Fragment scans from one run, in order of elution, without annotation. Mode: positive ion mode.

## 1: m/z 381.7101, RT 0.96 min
- 91.052[10]
- 110.072[14]
- 119.048[14]
- 129.101[30]
- 136.076[100]
- 137.081[16]
- 146.062[9]
- 147.047[13]
- 148.060[12]
- 156.063[8]
- 156.082[18]
- 173.093[17]
- 181.097[24]
- 188.069[17]
- 207.115[21]
- 215.139[47]
- 216.142[10]
- 229.111[9]
- 235.108[21]
- 237.126[10]
- 239.105[9]
- 239.146[26]
- 240.135[36]
- 241.147[9]
- 243.136[10]
- 254.149[10]
- 257.166[13]
- 261.145[13]
- 275.103[10]
- 277.164[9]
- 292.129[40]
- 293.135[10]
- 343.235[11]
- 367.207[10]
- 380.192[88]
- 381.712[44]

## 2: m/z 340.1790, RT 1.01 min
- 110.073[20]
- 111.069[5]
- 115.088[5]
- 120.081[3]
- 129.100[4]
- 130.051[5]
- 147.078[15]
- 148.080[3]
- 155.094[4]
- 166.082[4]
- 186.088[5]
- 221.109[6]
- 226.122[5]
- 227.100[27]
- 244.129[100]
- 244.168[6]
- 245.093[4]
- 245.130[14]
- 249.070[4]
- 249.098[17]
- 253.162[3]
- 266.124[20]
- 267.134[5]
- 286.148[4]
- 287.122[4]
- 288.114[11]
- 299.175[4]
- 305.134[12]
- 306.110[4]
- 306.137[4]
- 321.194[3]
- 322.171[3]
- 323.144[21]
- 324.124[3]
- 324.157[8]
- 340.179[3]

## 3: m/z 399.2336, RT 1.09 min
- 116.071[3]
- 133.905[1]
- 148.063[2]
- 155.072[1]
- 158.091[8]
- 170.051[1]
- 175.121[7]
- 177.137[1]
- 188.071[18]
- 189.074[5]
- 190.077[1]
- 194.085[1]
- 197.128[12]
- 205.097[13]
- 206.095[3]
- 211.101[1]
- 213.097[1]
- 213.119[1]
- 215.142[1]
- 225.120[1]
- 229.111[2]
- 230.118[1]
- 235.092[2]
- 244.126[1]
- 253.167[1]
- 269.136[1]
- 271.174[2]
- 311.179[1]
- 311.211[2]
- 332.142[3]
- 366.164[1]
- 373.169[1]
- 382.196[3]
- 393.188[1]
- 397.200[1]
- 399.234[100]

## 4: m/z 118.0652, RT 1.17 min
- 117.030[9]
- 117.068[23]
- 118.065[100]
- 118.085[30]

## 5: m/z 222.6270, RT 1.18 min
- 86.092[38]
- 99.010[20]
- 104.014[20]
- 104.048[79]
- 105.069[14]
- 115.085[35]
- 129.107[21]
- 130.050[100]
- 130.095[30]
- 139.078[23]
- 142.098[16]
- 149.061[32]
- 166.086[48]
- 166.128[24]
- 173.126[56]
- 175.083[30]
- 176.112[14]
- 177.052[17]
- 177.078[34]
- 177.109[23]
- 185.129[28]
- 185.166[39]
- 186.172[20]
- 196.013[22]
- 199.075[34]
- 200.028[27]
- 201.101[26]
- 201.126[48]
- 205.079[24]
- 205.097[21]
- 213.155[55]
- 216.087[15]

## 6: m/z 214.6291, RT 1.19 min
- 113.076[22]
- 115.088[97]
- 127.093[46]
- 129.068[33]
- 130.050[50]
- 141.069[23]
- 142.049[9]
- 152.128[41]
- 154.090[37]
- 156.080[29]
- 157.138[42]
- 159.093[24]
- 166.055[27]
- 167.094[48]
- 169.095[43]
- 169.131[52]
- 170.129[52]
- 170.155[100]
- 171.093[24]
- 184.152[17]
- 185.129[32]
- 185.165[22]
- 187.125[21]
- 187.145[37]
- 195.112[28]
- 196.094[40]
- 197.126[59]
- 197.173[23]
- 199.112[30]
- 206.123[39]
- 213.079[35]
- 213.123[34]

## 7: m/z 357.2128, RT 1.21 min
- 84.078[14]
- 86.092[8]
- 102.054[18]
- 108.046[8]
- 110.078[8]
- 123.095[8]
- 130.051[8]
- 133.058[11]
- 147.063[8]
- 166.085[14]
- 172.011[9]
- 173.088[15]
- 178.070[8]
- 183.152[13]
- 184.089[8]
- 194.029[8]
- 197.126[22]
- 198.136[8]
- 208.101[14]
- 209.071[8]
- 217.141[10]
- 224.075[9]
- 225.125[8]
- 227.084[9]
- 227.180[22]
- 228.132[11]
- 231.101[11]
- 234.080[8]
- 240.169[9]
- 242.149[100]
- 243.090[8]
- 243.155[38]
- 246.129[10]
- 311.157[8]
- 341.147[8]
- 357.213[70]

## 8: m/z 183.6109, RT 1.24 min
- 84.048[83]
- 110.072[100]
- 111.076[46]
- 138.062[37]
- 142.999[34]
- 147.093[50]
- 155.101[41]
- 159.971[84]
- 165.069[45]
- 165.099[86]
- 166.103[48]
- 178.128[59]
- 182.080[96]

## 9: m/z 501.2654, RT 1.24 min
- 120.067[11]
- 128.101[12]
- 162.072[12]
- 186.083[25]
- 187.108[55]
- 188.114[11]
- 199.090[12]
- 203.107[20]
- 205.066[11]
- 213.077[11]
- 215.139[100]
- 227.100[23]
- 228.127[12]
- 229.130[11]
- 243.116[15]
- 244.129[27]
- 257.109[12]
- 258.124[10]
- 276.128[10]
- 287.139[27]
- 299.169[10]
- 300.152[13]
- 301.156[11]
- 316.157[13]
- 316.187[20]
- 317.140[12]
- 330.140[11]
- 334.164[10]
- 344.177[11]
- 372.152[15]
- 466.167[11]
- 468.210[10]
- 483.252[27]
- 499.271[37]
- 499.317[13]
- 501.268[73]

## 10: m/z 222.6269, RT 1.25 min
- 84.044[9]
- 85.044[8]
- 86.050[10]
- 86.099[16]
- 101.068[10]
- 104.052[20]
- 115.085[29]
- 118.082[7]
- 128.104[7]
- 129.064[9]
- 129.105[10]
- 130.005[12]
- 130.051[100]
- 140.115[11]
- 147.114[9]
- 148.063[10]
- 164.141[8]
- 165.045[10]
- 166.063[11]
- 173.129[33]
- 175.089[21]
- 175.138[10]
- 176.055[10]
- 177.101[12]
- 185.166[12]
- 191.105[8]
- 199.101[10]
- 201.128[16]
- 202.128[7]
- 203.102[7]
- 207.160[10]
- 213.164[19]

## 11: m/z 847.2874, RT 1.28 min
- 186.091[7]
- 203.099[5]
- 215.147[8]
- 241.083[5]
- 244.131[37]
- 245.136[12]
- 250.080[5]
- 258.105[7]
- 259.099[5]
- 276.118[11]
- 276.141[11]
- 282.110[12]
- 298.117[7]
- 300.133[5]
- 310.103[10]
- 328.130[17]
- 340.936[6]
- 346.144[6]
- 405.175[6]
- 421.158[5]
- 428.244[16]
- 429.175[6]
- 439.144[10]
- 444.256[8]
- 474.189[19]
- 475.193[10]
- 582.309[8]
- 583.299[5]
- 583.330[6]
- 588.300[12]
- 603.241[10]
- 749.291[9]
- 750.319[8]
- 807.928[8]
- 808.003[46]
- 847.290[100]

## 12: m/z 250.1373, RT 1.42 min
- 93.075[11]
- 100.071[7]
- 102.055[9]
- 103.054[9]
- 106.042[7]
- 110.071[33]
- 111.073[9]
- 118.093[8]
- 120.081[100]
- 121.088[18]
- 129.103[7]
- 132.106[8]
- 156.081[57]
- 157.082[9]
- 169.122[7]
- 183.109[12]
- 183.150[12]
- 184.155[7]
- 195.151[14]
- 201.075[7]
- 203.094[8]
- 204.090[6]
- 204.135[6]
- 209.127[8]
- 219.150[58]
- 220.103[9]
- 220.149[13]
- 226.070[8]
- 229.159[7]
- 231.141[8]
- 231.160[8]
- 235.117[35]
- 236.129[9]
- 239.169[7]
- 247.148[28]
- 248.150[8]

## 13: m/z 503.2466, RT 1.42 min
- 147.078[20]
- 184.074[15]
- 187.081[26]
- 187.112[64]
- 197.125[17]
- 198.124[14]
- 199.069[15]
- 199.110[20]
- 203.104[32]
- 212.105[13]
- 215.112[16]
- 226.077[27]
- 227.101[27]
- 229.122[14]
- 241.077[26]
- 242.153[15]
- 243.107[100]
- 243.136[50]
- 244.100[21]
- 244.128[52]
- 245.080[13]
- 254.137[15]
- 260.147[14]
- 261.146[17]
- 316.152[20]
- 317.136[18]
- 331.163[14]
- 344.181[42]
- 355.129[13]
- 372.140[38]
- 373.160[25]
- 469.192[14]
- 500.227[15]
- 500.269[19]
- 501.288[41]
- 503.247[97]

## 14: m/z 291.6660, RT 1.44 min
- 84.078[27]
- 116.071[29]
- 118.081[34]
- 129.066[45]
- 129.100[43]
- 132.070[54]
- 147.117[31]
- 165.056[36]
- 166.087[47]
- 168.070[26]
- 169.133[36]
- 175.115[29]
- 177.083[26]
- 179.081[30]
- 189.075[66]
- 197.171[28]
- 201.026[27]
- 203.101[40]
- 210.144[34]
- 212.107[34]
- 213.088[32]
- 215.139[73]
- 219.160[70]
- 221.184[28]
- 222.122[31]
- 227.100[31]
- 239.154[41]
- 240.136[81]
- 241.120[29]
- 245.151[28]
- 246.117[26]
- 247.114[100]
- 247.159[58]
- 258.154[28]
- 281.091[33]
- 283.144[67]

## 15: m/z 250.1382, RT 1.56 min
- 103.058[9]
- 104.054[65]
- 106.053[20]
- 110.072[75]
- 112.085[9]
- 116.075[10]
- 120.083[70]
- 121.080[9]
- 128.059[12]
- 149.094[9]
- 156.041[10]
- 156.078[100]
- 162.095[8]
- 177.155[14]
- 178.094[12]
- 183.149[9]
- 185.159[10]
- 186.113[9]
- 187.107[12]
- 187.131[12]
- 195.144[11]
- 197.140[13]
- 199.123[8]
- 219.148[36]
- 223.114[14]
- 224.120[9]
- 224.173[13]
- 226.090[12]
- 230.103[8]
- 233.129[15]
- 234.121[10]
- 235.119[30]
- 247.136[9]
- 247.154[8]
- 248.150[9]

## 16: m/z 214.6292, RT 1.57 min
- 84.044[22]
- 84.076[3]
- 86.097[4]
- 87.099[4]
- 97.070[4]
- 98.060[4]
- 100.068[3]
- 101.071[4]
- 102.049[4]
- 114.082[3]
- 115.085[18]
- 117.068[3]
- 130.050[100]
- 131.049[7]
- 132.058[4]
- 139.133[5]
- 147.075[4]
- 157.134[16]
- 158.135[3]
- 159.099[4]
- 166.103[4]
- 168.086[7]
- 169.137[3]
- 170.095[3]
- 170.155[12]
- 177.105[4]
- 183.151[5]
- 185.128[32]
- 186.128[3]
- 187.125[3]
- 196.117[4]
- 197.131[3]
- 199.109[4]
- 201.088[4]
- 213.121[9]

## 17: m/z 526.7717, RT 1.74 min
- 110.070[22]
- 171.112[12]
- 178.132[20]
- 183.153[17]
- 187.107[11]
- 203.103[100]
- 204.111[17]
- 205.102[11]
- 223.157[34]
- 225.118[14]
- 235.114[9]
- 239.150[12]
- 240.125[13]
- 242.152[15]
- 244.095[11]
- 244.129[48]
- 244.166[30]
- 245.178[10]
- 251.116[11]
- 251.149[33]
- 286.178[20]
- 293.117[12]
- 298.141[12]
- 302.172[10]
- 309.155[11]
- 315.168[9]
- 318.126[10]
- 327.172[17]
- 341.218[82]
- 342.219[25]
- 361.199[35]
- 362.205[13]
- 474.241[11]
- 483.219[10]
- 524.301[9]
- 526.769[85]

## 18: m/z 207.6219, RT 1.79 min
- 84.039[39]
- 84.081[26]
- 86.094[15]
- 115.089[14]
- 116.065[30]
- 129.103[62]
- 130.048[48]
- 138.131[26]
- 143.080[21]
- 143.121[100]
- 166.123[33]
- 171.111[42]
- 180.117[22]
- 193.134[23]
- 199.147[26]
- 206.046[18]
- 206.078[22]

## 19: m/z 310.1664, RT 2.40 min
- 84.044[5]
- 84.083[7]
- 85.086[3]
- 101.070[5]
- 102.057[3]
- 104.053[100]
- 105.057[5]
- 106.048[11]
- 115.086[3]
- 120.080[4]
- 126.055[4]
- 129.107[10]
- 130.050[9]
- 130.088[9]
- 147.073[9]
- 147.113[9]
- 154.161[3]
- 177.089[3]
- 201.103[7]
- 206.084[4]
- 206.098[3]
- 212.137[7]
- 213.144[4]
- 217.135[17]
- 226.155[14]
- 229.104[3]
- 244.164[81]
- 245.132[14]
- 245.174[7]
- 251.124[11]
- 255.157[3]
- 279.112[12]
- 280.120[5]
- 286.149[5]
- 300.172[5]

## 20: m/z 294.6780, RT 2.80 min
- 86.099[7]
- 95.062[5]
- 116.071[100]
- 117.074[7]
- 122.070[16]
- 123.071[4]
- 183.148[13]
- 235.156[41]
- 236.160[6]
- 263.150[70]
- 264.151[14]

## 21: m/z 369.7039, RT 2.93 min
- 86.097[3]
- 87.097[3]
- 110.070[5]
- 116.071[100]
- 117.073[3]
- 124.087[3]
- 132.105[3]
- 152.084[5]
- 177.099[3]
- 178.086[4]
- 178.126[3]
- 183.149[3]
- 187.081[3]
- 211.144[3]
- 213.090[3]
- 223.149[3]
- 227.176[5]
- 229.154[4]
- 230.114[5]
- 236.102[11]
- 244.129[3]
- 245.127[3]
- 247.154[8]
- 251.155[9]
- 254.116[14]
- 255.149[3]
- 255.168[3]
- 263.135[3]
- 264.101[8]
- 265.172[5]
- 272.120[11]
- 273.126[4]
- 293.161[16]
- 309.688[3]
- 349.176[3]
- 367.194[3]

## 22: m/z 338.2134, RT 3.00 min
- 86.100[13]
- 87.098[5]
- 101.068[4]
- 110.071[13]
- 116.070[100]
- 117.074[6]
- 130.039[4]
- 138.059[5]
- 147.075[5]
- 166.062[21]
- 167.063[4]
- 176.064[4]
- 183.156[13]
- 194.093[5]
- 197.131[7]
- 200.124[7]
- 201.091[5]
- 209.135[12]
- 211.126[6]
- 212.110[10]
- 215.141[5]
- 219.172[4]
- 220.109[25]
- 223.162[7]
- 233.138[7]
- 234.145[5]
- 237.137[35]
- 238.139[17]
- 239.111[4]
- 251.148[5]
- 255.134[4]
- 261.106[5]
- 261.130[6]
- 271.178[5]
- 279.139[4]
- 332.219[4]

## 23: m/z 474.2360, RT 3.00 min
- 116.062[6]
- 173.128[13]
- 183.133[5]
- 188.076[5]
- 194.119[24]
- 200.135[7]
- 201.134[6]
- 211.142[7]
- 215.141[41]
- 218.092[15]
- 229.156[54]
- 230.132[5]
- 230.156[17]
- 231.117[5]
- 231.164[7]
- 244.127[6]
- 245.118[8]
- 246.144[8]
- 263.141[28]
- 270.184[7]
- 285.128[5]
- 303.180[15]
- 304.171[5]
- 326.215[5]
- 331.178[86]
- 332.181[17]
- 341.218[7]
- 356.198[6]
- 357.195[6]
- 359.167[16]
- 360.178[8]
- 364.199[5]
- 377.177[27]
- 472.223[7]
- 472.260[11]
- 474.235[100]

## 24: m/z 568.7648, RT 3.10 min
- 116.071[14]
- 141.098[12]
- 173.129[12]
- 186.124[86]
- 187.111[20]
- 201.123[37]
- 211.140[10]
- 214.093[27]
- 214.118[100]
- 215.111[22]
- 223.156[13]
- 229.154[46]
- 230.112[68]
- 230.160[12]
- 266.149[16]
- 272.157[12]
- 280.129[11]
- 284.123[74]
- 285.125[11]
- 299.093[38]
- 300.156[10]
- 312.153[22]
- 326.211[24]
- 344.188[15]
- 369.175[11]
- 369.220[16]
- 397.211[32]
- 428.139[39]
- 468.246[10]
- 496.281[10]
- 527.197[15]
- 528.217[10]
- 530.296[30]
- 532.302[10]
- 565.320[12]
- 566.318[13]

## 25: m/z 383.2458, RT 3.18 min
- 86.092[5]
- 111.088[3]
- 116.072[5]
- 120.088[3]
- 130.047[4]
- 147.071[7]
- 148.073[3]
- 169.132[9]
- 183.145[4]
- 185.166[33]
- 186.169[5]
- 197.131[11]
- 198.132[5]
- 209.104[3]
- 211.142[6]
- 213.161[34]
- 214.163[5]
- 215.141[5]
- 224.150[2]
- 226.122[3]
- 227.100[8]
- 228.109[2]
- 229.152[11]
- 244.078[2]
- 244.130[100]
- 245.129[16]
- 246.133[3]
- 280.243[2]
- 282.211[3]
- 292.208[3]
- 310.206[9]
- 324.173[3]
- 326.169[3]
- 326.242[6]
- 338.206[7]
- 376.184[2]

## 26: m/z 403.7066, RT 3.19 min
- 86.098[4]
- 87.102[3]
- 90.055[3]
- 116.072[11]
- 120.081[22]
- 147.083[3]
- 148.062[9]
- 149.054[3]
- 153.096[3]
- 169.095[7]
- 175.119[3]
- 187.075[3]
- 199.106[2]
- 217.133[13]
- 218.144[3]
- 219.147[12]
- 226.127[3]
- 227.101[5]
- 228.194[3]
- 231.038[2]
- 237.128[5]
- 244.128[7]
- 245.114[100]
- 246.115[10]
- 247.144[11]
- 254.122[3]
- 288.165[3]
- 296.160[3]
- 316.166[14]
- 317.160[3]
- 318.189[6]
- 319.162[3]
- 321.196[7]
- 323.184[3]
- 339.204[3]
- 402.200[3]

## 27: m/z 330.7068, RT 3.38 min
- 86.098[7]
- 94.043[7]
- 109.064[7]
- 110.067[9]
- 110.078[9]
- 116.051[22]
- 116.072[100]
- 117.078[16]
- 118.087[5]
- 132.083[5]
- 150.059[8]
- 194.089[9]
- 194.128[98]
- 195.133[12]
- 198.107[6]
- 204.077[5]
- 204.110[6]
- 211.146[7]
- 218.095[6]
- 221.134[8]
- 222.130[11]
- 224.058[5]
- 236.176[5]
- 242.199[7]
- 245.106[5]
- 249.161[7]
- 275.153[5]
- 302.151[8]
- 307.213[25]
- 308.181[8]
- 310.185[5]
- 311.088[5]
- 312.153[7]
- 316.200[6]
- 317.175[5]
- 320.151[6]

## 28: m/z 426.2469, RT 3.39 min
- 110.074[4]
- 116.073[8]
- 120.082[6]
- 183.146[3]
- 201.127[3]
- 202.136[3]
- 215.137[7]
- 223.153[4]
- 229.102[3]
- 229.155[100]
- 230.159[11]
- 233.162[4]
- 236.100[11]
- 247.156[6]
- 251.145[6]
- 254.096[4]
- 261.162[8]
- 264.101[4]
- 265.164[4]
- 267.143[5]
- 272.127[2]
- 275.148[7]
- 281.119[3]
- 287.186[3]
- 293.162[18]
- 294.159[3]
- 295.141[5]
- 301.167[4]
- 331.177[3]
- 349.196[4]
- 350.196[2]
- 367.193[4]
- 377.186[6]
- 378.184[4]
- 395.190[4]
- 413.205[4]

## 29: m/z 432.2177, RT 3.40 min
- 76.038[3]
- 102.057[3]
- 103.056[4]
- 116.071[8]
- 120.081[100]
- 121.084[6]
- 141.104[6]
- 169.098[16]
- 183.155[3]
- 185.162[5]
- 186.126[3]
- 195.150[6]
- 199.107[10]
- 213.156[4]
- 217.136[7]
- 223.109[31]
- 224.110[9]
- 226.117[3]
- 227.103[22]
- 229.154[4]
- 244.130[5]
- 245.127[11]
- 247.131[2]
- 253.123[3]
- 263.140[3]
- 272.176[3]
- 298.155[5]
- 298.183[4]
- 300.176[4]
- 316.163[10]
- 326.173[10]
- 327.174[3]
- 374.154[3]
- 397.208[3]
- 413.222[7]
- 414.219[4]

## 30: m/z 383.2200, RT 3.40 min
- 86.094[18]
- 116.071[100]
- 117.072[17]
- 128.091[7]
- 168.123[7]
- 170.145[11]
- 185.158[8]
- 195.135[10]
- 213.124[8]
- 221.133[7]
- 223.158[13]
- 226.132[11]
- 229.159[20]
- 231.173[9]
- 240.107[8]
- 240.173[8]
- 244.126[8]
- 252.150[8]
- 255.161[60]
- 256.168[12]
- 261.132[7]
- 263.147[10]
- 272.164[14]
- 275.154[9]
- 279.129[11]
- 285.134[7]
- 295.179[10]
- 299.148[67]
- 300.153[17]
- 306.161[7]
- 308.161[9]
- 326.219[11]
- 335.233[8]
- 368.245[17]
- 376.182[7]
- 381.221[13]

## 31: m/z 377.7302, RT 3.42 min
- 102.057[11]
- 116.076[14]
- 118.092[14]
- 161.066[7]
- 167.085[11]
- 167.125[7]
- 169.088[8]
- 169.133[11]
- 170.138[7]
- 171.112[10]
- 180.153[8]
- 183.145[27]
- 184.044[9]
- 185.170[7]
- 195.113[11]
- 197.125[36]
- 199.133[15]
- 217.128[9]
- 220.108[7]
- 222.163[8]
- 229.153[100]
- 230.159[15]
- 235.155[8]
- 237.171[8]
- 245.129[12]
- 263.026[7]
- 263.140[31]
- 264.138[10]
- 284.124[16]
- 290.129[9]
- 290.175[8]
- 294.187[10]
- 296.198[19]
- 344.185[9]
- 360.181[23]
- 376.175[7]

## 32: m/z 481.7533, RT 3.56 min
- 102.051[12]
- 110.070[22]
- 116.067[10]
- 120.058[13]
- 120.079[100]
- 121.083[22]
- 143.116[21]
- 171.113[34]
- 173.127[14]
- 194.118[9]
- 199.108[15]
- 213.164[11]
- 215.138[31]
- 217.132[12]
- 218.140[12]
- 223.107[86]
- 224.118[14]
- 226.122[13]
- 227.106[31]
- 229.158[42]
- 243.132[10]
- 244.129[32]
- 245.127[32]
- 251.123[10]
- 310.176[9]
- 316.169[12]
- 326.137[14]
- 326.169[37]
- 328.169[11]
- 331.185[9]
- 360.187[12]
- 388.246[9]
- 415.229[11]
- 416.242[18]
- 471.223[11]
- 479.262[17]

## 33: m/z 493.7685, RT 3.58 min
- 116.071[100]
- 117.074[10]
- 132.107[5]
- 136.078[6]
- 155.082[9]
- 169.132[5]
- 171.148[15]
- 183.128[5]
- 183.151[12]
- 184.074[5]
- 199.141[14]
- 212.106[5]
- 217.130[24]
- 218.135[9]
- 227.107[6]
- 229.153[45]
- 230.160[9]
- 233.125[6]
- 235.143[37]
- 240.176[8]
- 245.129[21]
- 252.134[5]
- 253.137[7]
- 263.138[40]
- 268.164[6]
- 286.177[6]
- 302.154[5]
- 337.224[22]
- 360.193[19]
- 362.218[6]
- 365.218[20]
- 377.180[7]
- 383.223[19]
- 399.206[7]
- 408.181[5]
- 492.211[5]

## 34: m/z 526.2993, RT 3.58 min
- 86.098[5]
- 116.071[33]
- 171.088[18]
- 181.101[5]
- 183.153[7]
- 199.119[6]
- 199.141[6]
- 203.111[6]
- 215.140[59]
- 216.143[12]
- 219.134[6]
- 225.081[5]
- 227.154[22]
- 229.152[57]
- 232.121[5]
- 243.117[6]
- 244.119[11]
- 244.136[7]
- 245.133[9]
- 251.148[6]
- 263.143[11]
- 268.145[15]
- 284.186[13]
- 302.189[6]
- 305.167[6]
- 312.174[29]
- 313.135[7]
- 320.133[7]
- 326.141[6]
- 326.214[6]
- 395.228[26]
- 396.235[9]
- 413.216[16]
- 414.225[8]
- 524.264[15]
- 526.302[100]

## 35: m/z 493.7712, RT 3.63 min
- 110.071[14]
- 116.071[100]
- 129.081[11]
- 147.077[14]
- 155.030[19]
- 173.125[13]
- 183.133[17]
- 183.150[21]
- 184.156[14]
- 195.114[15]
- 213.130[11]
- 215.143[16]
- 229.097[15]
- 229.125[28]
- 229.154[70]
- 230.108[19]
- 230.153[15]
- 235.151[21]
- 239.086[11]
- 241.150[14]
- 245.123[15]
- 252.130[18]
- 259.079[12]
- 263.139[42]
- 275.146[17]
- 278.127[11]
- 286.167[15]
- 322.171[11]
- 337.230[37]
- 365.214[22]
- 371.193[13]
- 378.169[15]
- 380.181[15]
- 399.204[13]
- 491.235[15]
- 491.295[13]

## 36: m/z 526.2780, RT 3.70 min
- 102.056[23]
- 181.095[17]
- 183.148[16]
- 184.075[16]
- 195.119[23]
- 199.178[15]
- 201.132[16]
- 212.104[19]
- 215.136[25]
- 217.133[32]
- 226.162[17]
- 229.150[93]
- 230.166[16]
- 244.127[18]
- 245.111[100]
- 247.126[15]
- 255.200[15]
- 263.136[16]
- 267.131[15]
- 272.165[15]
- 273.163[16]
- 306.149[20]
- 312.176[15]
- 314.167[19]
- 398.185[16]
- 399.208[15]
- 410.181[15]
- 412.700[17]
- 435.231[18]
- 439.263[16]
- 442.212[15]
- 455.266[15]
- 458.256[18]
- 461.290[23]
- 472.286[16]
- 483.227[16]

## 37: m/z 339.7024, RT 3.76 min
- 86.075[13]
- 86.098[5]
- 116.070[46]
- 156.080[8]
- 166.069[9]
- 166.129[7]
- 173.092[6]
- 193.137[8]
- 195.103[9]
- 211.129[5]
- 212.121[100]
- 213.100[6]
- 213.118[6]
- 225.099[7]
- 229.153[4]
- 240.051[7]
- 240.110[10]
- 240.129[11]
- 245.135[9]
- 250.150[7]
- 271.161[6]
- 272.003[3]
- 281.187[7]
- 288.100[5]
- 303.051[8]
- 322.166[4]
- 323.107[8]
- 323.213[6]
- 325.105[11]
- 325.172[7]
- 325.205[21]
- 330.166[8]

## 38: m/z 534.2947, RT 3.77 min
- 114.092[9]
- 166.090[11]
- 183.150[10]
- 184.080[8]
- 199.104[10]
- 209.087[9]
- 213.161[21]
- 215.137[39]
- 218.138[8]
- 227.101[14]
- 229.157[58]
- 230.158[13]
- 241.143[10]
- 242.141[7]
- 244.128[11]
- 244.171[13]
- 245.077[22]
- 245.114[100]
- 246.114[13]
- 247.119[11]
- 253.132[13]
- 254.126[10]
- 255.148[7]
- 261.141[10]
- 310.209[9]
- 326.192[7]
- 341.226[7]
- 342.162[17]
- 344.184[8]
- 358.224[8]
- 373.161[9]
- 414.224[7]
- 427.279[8]
- 455.208[9]
- 455.265[12]
- 532.188[8]

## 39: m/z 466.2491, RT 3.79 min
- 86.099[31]
- 95.119[24]
- 116.071[71]
- 133.103[18]
- 138.058[17]
- 163.087[28]
- 177.101[26]
- 179.094[16]
- 180.079[22]
- 183.115[17]
- 195.106[41]
- 207.113[26]
- 215.127[19]
- 217.127[17]
- 221.103[18]
- 225.068[18]
- 229.155[100]
- 236.083[18]
- 239.084[94]
- 239.179[24]
- 245.125[16]
- 259.148[20]
- 276.150[18]
- 277.145[34]
- 278.170[16]
- 296.201[16]
- 305.146[37]
- 318.116[17]
- 320.169[20]
- 375.148[24]
- 383.237[45]
- 399.200[26]
- 402.184[19]
- 405.701[27]
- 411.106[17]
- 454.255[22]

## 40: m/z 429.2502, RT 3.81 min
- 116.074[15]
- 125.020[6]
- 156.066[6]
- 156.080[5]
- 158.082[18]
- 170.073[7]
- 171.092[39]
- 172.090[5]
- 172.114[6]
- 181.088[6]
- 183.090[5]
- 198.130[7]
- 210.135[8]
- 215.122[9]
- 215.148[15]
- 227.158[74]
- 228.145[8]
- 229.150[7]
- 230.164[7]
- 244.130[9]
- 255.152[11]
- 282.177[7]
- 284.177[5]
- 298.139[17]
- 298.178[74]
- 299.087[7]
- 299.179[10]
- 300.174[6]
- 311.194[6]
- 312.168[7]
- 316.136[6]
- 316.169[23]
- 326.156[6]
- 348.089[5]
- 427.144[6]
- 429.250[100]

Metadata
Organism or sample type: Staphylococcus pettenkoferi
Acquired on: maXis
Run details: setting: healthy human skin isolate; medium: Tryptic Soy Broth; material: bacterial culture supernatant extract; extract: methanol
Study: Staphylococcus healthy skin isolates
Accession: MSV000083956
